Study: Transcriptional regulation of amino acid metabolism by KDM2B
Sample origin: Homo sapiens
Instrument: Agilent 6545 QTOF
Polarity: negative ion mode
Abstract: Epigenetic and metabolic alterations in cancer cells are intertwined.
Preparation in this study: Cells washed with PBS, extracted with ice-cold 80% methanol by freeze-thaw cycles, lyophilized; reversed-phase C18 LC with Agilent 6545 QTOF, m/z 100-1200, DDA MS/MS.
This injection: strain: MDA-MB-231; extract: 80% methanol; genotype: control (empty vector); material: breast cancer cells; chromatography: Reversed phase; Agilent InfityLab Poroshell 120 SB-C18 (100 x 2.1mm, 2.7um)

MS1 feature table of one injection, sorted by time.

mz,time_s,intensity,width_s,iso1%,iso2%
545.0055,900,5.7e4,20,-,-
585.0174,900,5.7e4,10,-,-
476.9991,901,4.2e4,7,-,-
593.0256,902,3.9e4,4,-,-
285.1260,902,2.4e5,7,17,-
647.0556,902,5.9e4,14,-,-
315.1818,902,5.1e4,4,-,-
351.0089,903,5.1e4,6,-,-
445.0104,903,4.3e4,11,-,-
287.2233,904,8.8e4,7,21,-
435.0072,904,4.9e4,18,-,-
415.0210,904,3.6e4,5,-,-
547.0024,904,5.8e4,10,-,-
501.0365,904,5.3e4,4,-,-
543.0078,904,5.2e4,5,-,-
540.9914,904,5.0e4,7,-,-
479.0148,904,4.7e4,7,-,-
621.0369,904,3.8e4,31,-,-
273.2073,904,3.7e4,6,-,-
241.1810,905,7.8e4,5,-,-
565.0120,905,5.9e4,4,23,-
545.0243,905,5.2e4,5,-,-
725.0443,905,4.8e4,20,-,-
593.0432,905,4.2e4,4,-,-
341.1791,905,1.1e5,6,20,-
394.9954,905,3.6e4,5,-,-
497.0053,906,5.0e4,10,-,-
353.1800,906,4.7e4,12,-,-
478.9957,906,4.2e4,15,-,-
475.0012,906,5.8e4,19,-,-
641.0246,906,4.6e4,21,-,-
353.0045,906,4.4e4,110,-,-
617.0041,906,4.2e4,10,-,-
561.0174,907,7.2e4,30,-,-
631.0216,907,6.8e4,61,-,-
423.1120,907,3.9e4,3,-,-
345.1682,907,8.2e4,4,-,-
565.0484,907,5.3e4,13,-,-
348.0597,907,4.8e4,122,-,-
729.0174,907,4.1e4,9,-,-
456.9915,907,3.6e4,9,-,-
285.2071,908,1.3e5,5,19,-
279.0536,908,9.0e4,248,-,-
483.1087,908,8.1e4,5,33,-
511.0017,908,5.7e4,34,-,-
215.1649,909,3.4e5,4,12,-
615.0075,909,5.7e4,10,-,-
343.2129,909,2.6e5,4,22,-
286.9967,909,4.3e4,5,-,-
311.1322,910,1.3e5,5,18,-
339.2002,910,6.4e4,37,-,-
625.0108,910,3.9e4,7,-,-
243.1964,910,2.2e5,4,16,-
284.2228,910,5.2e4,4,-,-
713.0222,910,4.0e4,10,-,-
647.0136,911,5.3e4,25,-,-
695.0341,911,4.1e4,25,-,-
403.0015,911,3.8e4,5,-,-
797.0419,911,3.5e4,16,-,-
493.0911,912,2.6e5,4,28,-
538.1171,912,7.9e4,4,-,-
715.0411,912,6.6e4,53,-,-
701.0222,912,6.4e4,49,-,-
381.1087,912,6.3e4,4,-,-
533.0043,912,6.2e4,27,-,-
351.1851,912,6.2e4,10,-,-
525.0309,912,6.1e4,4,-,-
571.0216,912,5.8e4,38,-,-
313.0790,912,5.6e4,18,-,-
495.0075,912,5.6e4,10,-,-
563.0138,912,5.5e4,27,-,-
180.9879,912,4.7e4,5,-,-
663.0288,912,4.3e4,65,-,-
775.0409,912,4.1e4,48,-,-
751.0190,912,3.7e4,21,-,-
397.0111,912,3.7e4,12,-,-
331.2486,912,3.6e4,9,-,-
461.0796,912,2.5e5,5,34,32
447.0854,912,2.4e5,5,32,-
539.1129,912,1.1e5,4,31,-
206.0499,912,9.7e4,129,-,-
638.1580,912,6.5e4,3,64,-
851.2119,912,5.7e4,3,47,-
465.0179,912,5.4e4,53,-,-
527.0332,912,5.2e4,7,-,-
553.1294,912,5.1e4,4,-,-
514.9962,912,4.9e4,5,-,-
552.1342,912,4.2e4,4,-,-
643.0204,912,4.1e4,9,-,-
659.0147,912,4.0e4,17,-,-
707.0539,912,4.0e4,7,-,-
253.0102,912,3.9e4,20,-,-
757.0504,912,3.7e4,29,-,-
584.9983,913,5.6e4,29,-,-
419.0322,913,5.3e4,4,-,-
675.0489,913,3.6e4,5,-,-
415.0019,913,3.5e4,10,-,-
557.0246,914,4.3e4,23,-,-
622.9935,914,4.2e4,5,-,-
403.0211,914,3.7e4,12,-,-
315.2542,914,1.2e5,11,-,-
543.0272,914,4.9e4,8,-,-
500.9988,914,4.8e4,18,-,-
589.0101,914,4.5e4,5,-,-
374.9891,914,3.8e4,7,-,-
498.2906,915,1.2e5,5,29,-
733.0289,915,5.4e4,54,-,-
617.0040,915,5.2e4,17,-,-
434.9891,915,4.3e4,7,-,-
713.0226,915,3.5e4,15,-,-
311.2232,916,1.2e5,7,-,-
349.0559,916,7.5e4,148,-,-
215.0416,916,6.5e4,199,-,-
563.0342,916,4.7e4,3,-,-
497.0246,916,4.6e4,8,-,-
719.0131,916,4.1e4,35,-,-
269.1310,916,2.6e5,8,16,-
283.1915,917,1.1e5,4,21,-
227.1647,917,4.6e4,4,-,-
286.9966,917,4.5e4,8,-,-
687.0050,917,4.0e4,19,-,-
475.0209,917,4.0e4,34,-,-
241.1810,917,3.8e4,6,-,-
340.1875,918,9.1e4,4,-,-
539.0146,918,4.2e4,8,-,-
243.1604,918,4.8e4,5,-,-
351.0474,918,4.7e4,4,-,-
540.9917,918,4.5e4,23,-,-
747.0459,918,4.1e4,36,-,-
535.0023,919,5.5e4,15,-,-
541.0120,919,4.8e4,8,-,-
525.0175,919,4.3e4,25,-,-
743.0357,919,4.2e4,18,-,-
761.0251,919,4.2e4,40,-,-
489.0166,919,3.8e4,9,-,-
247.1700,920,5.6e4,5,-,-
543.0078,920,5.0e4,16,-,-
595.0425,920,4.2e4,4,-,-
102.9554,920,7.7e4,23,-,-
403.0020,920,3.7e4,9,-,-
627.0272,920,3.5e4,10,-,-
327.2176,921,6.0e4,7,-,-
615.0480,921,5.5e4,4,-,-
643.0212,921,4.1e4,13,-,-
457.0106,921,3.5e4,9,-,-
445.0114,922,4.1e4,13,-,-
351.0089,922,5.5e4,17,-,-
515.0137,922,5.4e4,20,-,-
503.0142,922,3.8e4,4,-,-
478.9961,922,3.6e4,5,-,-
443.0148,922,3.5e4,40,-,-
629.0253,923,5.5e4,20,-,-
545.0058,923,3.9e4,6,-,-
571.0014,923,3.8e4,13,-,-
409.1085,923,8.4e4,5,25,-
419.0324,923,4.5e4,6,-,-
466.9954,923,4.1e4,8,-,-
553.0121,923,3.8e4,4,-,-
207.0459,924,1.0e5,301,-,-
350.0519,925,9.0e4,158,-,-
103.0230,925,8.1e4,12,-,-
255.1964,925,7.8e4,3,-,-
355.1953,925,7.6e4,11,25,-
559.0031,925,4.1e4,12,-,-
296.6170,926,5.7e4,77,-,-
495.0285,926,4.3e4,7,-,-
545.0240,926,3.9e4,21,-,-
160.9755,927,4.5e4,11,-,-
129.0197,928,6.6e4,148,-,-
287.2233,928,5.7e4,5,-,-
351.0089,928,5.1e4,8,-,-
661.0324,928,3.7e4,25,-,-
575.0151,928,3.5e4,32,-,-
448.3073,929,9.8e4,4,34,-
267.1601,929,9.1e4,4,13,-
451.0018,929,4.4e4,4,-,-
533.0055,929,4.1e4,14,-,-
502.9957,929,3.6e4,6,-,-
313.0790,929,3.5e4,9,-,-
765.0353,930,4.1e4,32,-,-
293.1744,930,3.7e4,5,-,-
579.0089,931,4.4e4,15,-,-
697.0506,931,3.7e4,7,-,-
418.9964,931,3.6e4,5,-,-
262.1817,931,6.5e4,4,-,-
305.1870,932,1.6e5,4,17,-
497.0245,932,4.6e4,31,-,-
286.9965,932,4.1e4,7,-,-
498.2908,932,4.0e4,5,33,-
453.2868,932,2.4e5,4,26,-
441.0983,932,2.4e5,4,27,-
173.0270,932,1.6e5,192,-,-
407.2811,932,1.2e5,4,28,-
466.9955,932,4.2e4,6,-,-
439.0016,932,3.6e4,8,-,-
359.2441,932,3.6e4,7,-,-
453.0992,933,1.2e5,5,28,-
361.1082,933,5.5e4,2,-,-
451.0382,933,3.8e4,4,-,-
503.0147,933,3.8e4,20,-,-
